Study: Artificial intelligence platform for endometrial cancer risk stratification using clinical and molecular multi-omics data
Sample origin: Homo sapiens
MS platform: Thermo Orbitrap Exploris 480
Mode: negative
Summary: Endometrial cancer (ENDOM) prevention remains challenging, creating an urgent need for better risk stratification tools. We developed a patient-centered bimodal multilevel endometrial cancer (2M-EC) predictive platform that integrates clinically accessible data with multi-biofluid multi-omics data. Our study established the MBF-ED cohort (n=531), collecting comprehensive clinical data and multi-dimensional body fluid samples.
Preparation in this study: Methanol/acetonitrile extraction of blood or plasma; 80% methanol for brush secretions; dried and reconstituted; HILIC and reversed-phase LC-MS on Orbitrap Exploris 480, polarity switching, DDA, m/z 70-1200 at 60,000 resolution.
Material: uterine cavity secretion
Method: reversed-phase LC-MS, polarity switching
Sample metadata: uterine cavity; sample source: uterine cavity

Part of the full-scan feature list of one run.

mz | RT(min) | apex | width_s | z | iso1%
303.200 | 9.37 | 3.6e6 | 5 | 1 | 18
687.544 | 9.37 | 1.7e6 | 8 | 1 | 47
764.555 | 9.37 | 1.7e6 | 9 | - | -
601.362 | 9.37 | 1.6e6 | 3 | - | -
761.581 | 9.37 | 1.5e6 | 9 | 1 | 51
812.544 | 9.37 | 1.3e6 | 22 | - | -
439.379 | 9.37 | 1.3e6 | 4 | - | -
536.299 | 9.37 | 5.9e5 | 5 | - | -
397.332 | 9.37 | 5.7e5 | 8 | - | -
480.273 | 9.38 | 3.6e6 | 4 | 1 | 23
540.435 | 9.38 | 3.5e6 | 4 | 1 | 22
435.348 | 9.38 | 3.4e6 | 5 | 1 | 34
533.384 | 9.38 | 1.7e6 | 5 | - | -
308.205 | 9.38 | 1.4e6 | 5 | - | -
713.559 | 9.38 | 7.3e5 | 5 | - | -
787.596 | 9.38 | 6.0e5 | 4 | - | -
100.040 | 9.38 | 4.8e5 | 13 | - | -
557.336 | 9.39 | 2.0e6 | 3 | - | -
352.195 | 9.39 | 9.6e5 | 3 | - | -
868.606 | 9.39 | 9.2e5 | 13 | 1 | 41
573.208 | 9.39 | 6.8e5 | 3 | - | -
225.059 | 9.39 | 6.5e5 | 7 | - | -
355.195 | 9.39 | 5.1e5 | 3 | - | -
513.310 | 9.40 | 4.1e6 | 4 | 1 | 29
623.320 | 9.40 | 1.8e6 | 4 | 1 | 38
389.309 | 9.40 | 7.8e5 | 15 | - | -
407.353 | 9.41 | 1.5e6 | 3 | - | -
403.358 | 9.41 | 1.1e6 | 13 | - | -
511.400 | 9.42 | 3.1e6 | 4 | 1 | 40
462.265 | 9.42 | 9.6e5 | 3 | - | -
98.939 | 9.44 | 4.6e6 | 32 | - | -
1012.794 | 9.44 | 4.4e6 | 3 | 1 | 83
459.327 | 9.44 | 4.1e6 | 5 | 1 | 41
237.222 | 9.44 | 2.6e6 | 2 | - | -
533.455 | 9.44 | 1.9e6 | 3 | - | -
117.919 | 9.44 | 1.9e6 | 52 | - | -
283.228 | 9.44 | 1.6e6 | 5 | - | -
266.018 | 9.44 | 1.6e6 | 17 | - | -
571.437 | 9.44 | 1.5e6 | 9 | - | -
367.231 | 9.44 | 1.4e6 | 11 | - | -
118.927 | 9.44 | 1.0e6 | 19 | - | -
337.235 | 9.44 | 9.2e5 | 3 | - | -
140.010 | 9.44 | 8.8e5 | 38 | - | -
813.547 | 9.44 | 7.4e5 | 24 | - | -
267.144 | 9.45 | 2.3e6 | 47 | - | -
355.158 | 9.45 | 1.5e6 | 3 | - | -
319.231 | 9.45 | 1.4e6 | 7 | - | -
1048.830 | 9.45 | 1.4e6 | 7 | 1 | 53
133.924 | 9.45 | 1.2e6 | 67 | - | -
158.980 | 9.45 | 1.2e6 | 4 | - | -
259.010 | 9.45 | 9.4e5 | 24 | - | -
203.941 | 9.45 | 9.0e5 | 46 | - | -
117.925 | 9.45 | 5.6e5 | 51 | - | -
537.489 | 9.46 | 3.3e6 | 3 | - | -
161.894 | 9.46 | 2.2e6 | 63 | - | -
70.312 | 9.46 | 2.2e6 | 3 | - | -
114.934 | 9.46 | 1.6e6 | 96 | - | -
298.156 | 9.46 | 1.0e6 | 41 | - | -
196.854 | 9.46 | 9.7e5 | 5 | - | -
162.914 | 9.46 | 6.6e5 | 14 | - | -
535.401 | 9.47 | 4.4e6 | 3 | 1 | 52
1038.810 | 9.47 | 4.3e6 | 5 | 1 | 66
493.390 | 9.47 | 4.2e6 | 17 | 1 | 36
117.929 | 9.47 | 3.3e6 | 9 | - | -
159.894 | 9.47 | 2.8e6 | 94 | - | -
1064.825 | 9.47 | 1.9e6 | 3 | 1 | 50
411.348 | 9.47 | 1.8e6 | 3 | - | -
559.471 | 9.47 | 1.6e6 | 5 | - | -
381.246 | 9.47 | 1.5e6 | 4 | - | -
100.926 | 9.47 | 8.6e5 | 32 | - | -
423.348 | 9.48 | 4.7e6 | 6 | 1 | 26
563.504 | 9.48 | 3.6e6 | 3 | - | -
370.242 | 9.48 | 3.5e6 | 5 | - | -
236.096 | 9.48 | 2.1e6 | 92 | - | -
160.974 | 9.48 | 2.0e6 | 86 | - | -
368.263 | 9.48 | 2.0e6 | 7 | - | -
383.295 | 9.48 | 1.8e6 | 3 | - | -
409.236 | 9.48 | 1.7e6 | 4 | - | -
563.431 | 9.48 | 1.6e6 | 3 | - | -
253.254 | 9.48 | 1.6e6 | 3 | - | -
248.581 | 9.48 | 1.6e6 | 8 | - | -
1074.845 | 9.48 | 1.5e6 | 3 | 1 | 65
535.303 | 9.48 | 1.3e6 | 3 | - | -
366.226 | 9.48 | 1.2e6 | 3 | - | -
787.532 | 9.48 | 1.0e6 | 25 | - | -
160.979 | 9.48 | 8.8e5 | 23 | - | -
130.929 | 9.48 | 7.7e5 | 39 | - | -
267.152 | 9.48 | 7.5e5 | 9 | - | -
342.292 | 9.49 | 1.7e6 | 3 | - | -
230.563 | 9.49 | 1.4e6 | 15 | - | -
569.477 | 9.49 | 1.1e6 | 3 | - | -
141.003 | 9.49 | 1.1e6 | 93 | - | -
534.356 | 9.49 | 1.0e6 | 3 | - | -
370.297 | 9.49 | 1.0e6 | 2 | - | -
508.340 | 9.49 | 9.7e5 | 3 | - | -
84.028 | 9.49 | 9.3e5 | 20 | - | -
200.859 | 9.49 | 8.3e5 | 10 | - | -
585.304 | 9.50 | 2.4e6 | 3 | 1 | 33
267.233 | 9.50 | 1.5e6 | 4 | - | -
287.249 | 9.50 | 1.1e6 | 3 | - | -
828.566 | 9.50 | 8.3e5 | 7 | - | -
436.254 | 9.50 | 6.4e5 | 5 | - | -
545.421 | 9.51 | 4.1e6 | 4 | 1 | 41
397.332 | 9.51 | 2.5e6 | 3 | - | -
113.926 | 9.51 | 2.5e6 | 24 | - | -
384.258 | 9.51 | 1.9e6 | 4 | - | -
786.528 | 9.51 | 1.7e6 | 51 | - | -
852.612 | 9.51 | 1.6e6 | 8 | 1 | 52
778.575 | 9.51 | 1.4e6 | 7 | 1 | 61
325.275 | 9.51 | 1.2e6 | 7 | - | -
327.254 | 9.51 | 1.1e6 | 5 | - | -
609.473 | 9.51 | 6.9e5 | 12 | - | -
855.586 | 9.52 | 3.3e6 | 11 | 1 | 50
477.289 | 9.52 | 2.9e6 | 6 | - | -
353.215 | 9.52 | 2.5e6 | 4 | 1 | 22
793.534 | 9.52 | 7.5e5 | 7 | - | -
399.268 | 9.54 | 4.7e6 | 4 | 1 | 28
417.241 | 9.54 | 4.3e6 | 3 | 1 | 23
567.463 | 9.54 | 2.3e6 | 9 | 1 | 44
363.221 | 9.54 | 2.0e6 | 3 | - | -
499.379 | 9.54 | 1.6e6 | 9 | 1 | 31
365.281 | 9.54 | 1.6e6 | 3 | - | -
842.591 | 9.54 | 1.5e6 | 10 | - | -
462.264 | 9.54 | 1.3e6 | 4 | - | -
363.185 | 9.54 | 1.0e6 | 3 | - | -
206.942 | 9.54 | 8.9e5 | 31 | - | -
355.285 | 9.54 | 6.5e5 | 7 | - | -
389.309 | 9.54 | 6.3e5 | 16 | - | -
304.236 | 9.54 | 4.8e5 | 14 | - | -
1106.812 | 9.55 | 1.2e6 | 3 | 1 | 61
141.017 | 9.55 | 9.2e5 | 7 | - | -
180.034 | 9.55 | 8.3e5 | 77 | - | -
351.289 | 9.55 | 7.8e5 | 3 | - | -
434.229 | 9.55 | 7.7e5 | 3 | - | -
549.192 | 9.55 | 5.8e5 | 4 | - | -
881.603 | 9.55 | 5.7e5 | 2 | - | -
613.503 | 9.55 | 5.4e5 | 3 | - | -
220.935 | 9.55 | 5.2e5 | 10 | - | -
1132.825 | 9.55 | 4.5e5 | 3 | - | -
209.095 | 9.55 | 4.5e5 | 4 | - | -
449.176 | 9.56 | 4.4e6 | 4 | 1 | 27
248.080 | 9.56 | 4.3e6 | 25 | - | -
816.575 | 9.56 | 3.5e6 | 9 | 1 | 52
644.380 | 9.56 | 1.7e6 | 4 | 1 | 43
297.280 | 9.56 | 1.4e6 | 6 | - | -
199.170 | 9.56 | 1.3e6 | 18 | - | -
583.325 | 9.56 | 9.8e5 | 5 | - | -
165.041 | 9.56 | 8.4e5 | 3 | - | -
237.126 | 9.56 | 8.4e5 | 4 | - | -
87.314 | 9.56 | 7.6e5 | 4 | - | -
943.736 | 9.56 | 5.4e5 | 4 | - | -
752.560 | 9.57 | 1.5e6 | 7 | 1 | 51
522.425 | 9.57 | 1.2e6 | 13 | - | -
724.528 | 9.57 | 9.9e5 | 11 | 1 | 54
101.061 | 9.57 | 9.6e5 | 18 | - | -
478.293 | 9.57 | 9.5e5 | 9 | - | -
461.364 | 9.57 | 9.2e5 | 16 | - | -
843.594 | 9.57 | 8.6e5 | 9 | - | -
171.139 | 9.57 | 6.1e5 | 9 | - | -
515.374 | 9.57 | 6.0e5 | 8 | - | -
277.217 | 9.57 | 5.4e5 | 8 | - | -
794.530 | 9.57 | 5.2e5 | 6 | - | -
1142.848 | 9.57 | 5.1e5 | 3 | - | -
254.623 | 9.57 | 4.9e5 | 7 | - | -
395.262 | 9.57 | 4.5e5 | 13 | - | -
829.571 | 9.58 | 4.1e6 | 9 | 1 | 60
490.296 | 9.58 | 1.5e6 | 5 | 1 | 36
345.243 | 9.58 | 1.3e6 | 3 | - | -
656.474 | 9.58 | 1.1e6 | 8 | 1 | 57
475.283 | 9.58 | 8.9e5 | 3 | - | -
313.164 | 9.58 | 8.0e5 | 22 | - | -
279.614 | 9.58 | 7.5e5 | 7 | - | -
324.291 | 9.58 | 6.0e5 | 3 | - | -
857.593 | 9.58 | 5.4e5 | 9 | - | -
335.286 | 9.58 | 5.2e5 | 5 | - | -
475.379 | 9.59 | 3.7e6 | 15 | 1 | 33
160.893 | 9.59 | 3.2e6 | 93 | - | -
96.960 | 9.59 | 3.2e6 | 29 | - | -
117.929 | 9.59 | 2.8e6 | 6 | - | -
227.202 | 9.59 | 2.6e6 | 18 | - | -
826.596 | 9.59 | 1.8e6 | 8 | 1 | 69
94.981 | 9.59 | 1.8e6 | 59 | - | -
698.512 | 9.59 | 9.0e5 | 6 | - | -
178.888 | 9.59 | 7.6e5 | 13 | - | -
802.555 | 9.59 | 7.5e5 | 9 | - | -
239.587 | 9.59 | 6.5e5 | 8 | - | -
548.440 | 9.59 | 4.5e5 | 15 | - | -
327.191 | 9.59 | 4.3e5 | 14 | - | -
489.278 | 9.60 | 3.0e6 | 3 | - | -
102.932 | 9.60 | 2.9e6 | 32 | - | -
113.926 | 9.60 | 2.6e6 | 9 | - | -
156.895 | 9.60 | 2.3e6 | 97 | - | -
164.895 | 9.60 | 1.9e6 | 94 | - | -
441.395 | 9.60 | 1.5e6 | 3 | - | -
833.566 | 9.60 | 1.4e6 | 7 | - | -
421.369 | 9.60 | 1.0e6 | 5 | 1 | 27
327.290 | 9.60 | 9.3e5 | 7 | - | -
283.110 | 9.60 | 8.9e5 | 3 | - | -
246.075 | 9.60 | 8.1e5 | 10 | - | -
117.936 | 9.60 | 5.9e5 | 73 | - | -
